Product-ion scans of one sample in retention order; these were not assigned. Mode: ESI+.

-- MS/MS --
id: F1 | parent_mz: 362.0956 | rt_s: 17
idx	m/z	height (%)
1	305.089	100
2	105.037	92
3	203.052	77
4	347.096	56
5	177.005	50
6	219.020	41
7	127.039	39
8	170.995	38
9	261.025	36
10	189.006	34
11	272.061	33
12	279.045	31
13	186.003	30
14	235.122	30
15	170.030	29
16	182.046	28
17	226.992	28
18	237.023	27

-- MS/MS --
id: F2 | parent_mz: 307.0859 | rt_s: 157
idx	m/z	height (%)
1	124.086	100
2	241.108	94
3	204.046	83
4	123.079	70
5	307.083	52
6	184.001	44
7	213.113	36
8	138.052	31
9	120.043	30
10	127.036	27
11	108.043	23
12	186.039	18
13	128.043	15
14	242.108	14
15	205.040	13
16	136.037	13
17	214.115	12
18	181.036	11

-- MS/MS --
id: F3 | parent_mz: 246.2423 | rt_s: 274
idx	m/z	height (%)
1	246.245	100
2	181.058	17
3	83.088	11
4	229.227	11
5	185.027	9
6	160.109	9
7	165.070	8
8	187.098	8
9	228.233	7
10	172.121	7
11	84.962	7
12	212.030	7
13	213.033	7
14	125.065	7
15	195.049	6
16	204.865	6
17	102.092	6
18	184.203	6

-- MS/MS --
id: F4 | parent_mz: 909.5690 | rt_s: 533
idx	m/z	height (%)
1	305.980	100
2	909.580	31
3	283.019	21
4	907.583	15
5	146.981	12
6	307.989	10
7	533.617	8
8	306.983	8
9	541.170	7
10	307.032	7
11	632.543	6
12	286.984	6
13	560.155	6
14	597.582	5
15	503.324	5
16	785.407	5
17	206.055	5
18	415.052	5

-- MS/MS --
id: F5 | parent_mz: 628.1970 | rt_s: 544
idx	m/z	height (%)
1	355.069	100
2	223.065	51
3	299.060	50
4	225.044	38
5	285.010	38
6	224.066	26
7	356.066	25
8	360.030	24
9	226.046	24
10	281.052	21
11	357.069	20
12	359.030	20
13	341.017	14
14	374.085	13
15	371.101	12
16	301.059	10
17	239.093	9
18	373.096	9

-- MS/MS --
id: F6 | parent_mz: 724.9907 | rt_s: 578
idx	m/z	height (%)
1	475.296	100
2	649.406	79
3	417.245	71
4	224.101	70
5	359.204	69
6	115.076	66
7	704.470	66
8	87.044	60
9	476.281	53
10	190.920	52
11	218.927	52
12	251.912	51
13	515.329	49
14	567.225	49
15	203.056	48
16	415.234	48
17	468.324	48
18	117.088	47

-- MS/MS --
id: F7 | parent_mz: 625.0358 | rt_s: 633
idx	m/z	height (%)
1	622.029	100
2	623.033	29
3	540.005	13
4	477.991	6
5	558.018	5
6	393.969	4
7	475.993	3
8	455.987	3
9	541.011	3
10	413.975	3
11	415.972	2

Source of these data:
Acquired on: maXis
Run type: blank
Method: positive ESI, C18 RP-UPLC, maXis Impact, methanol blank
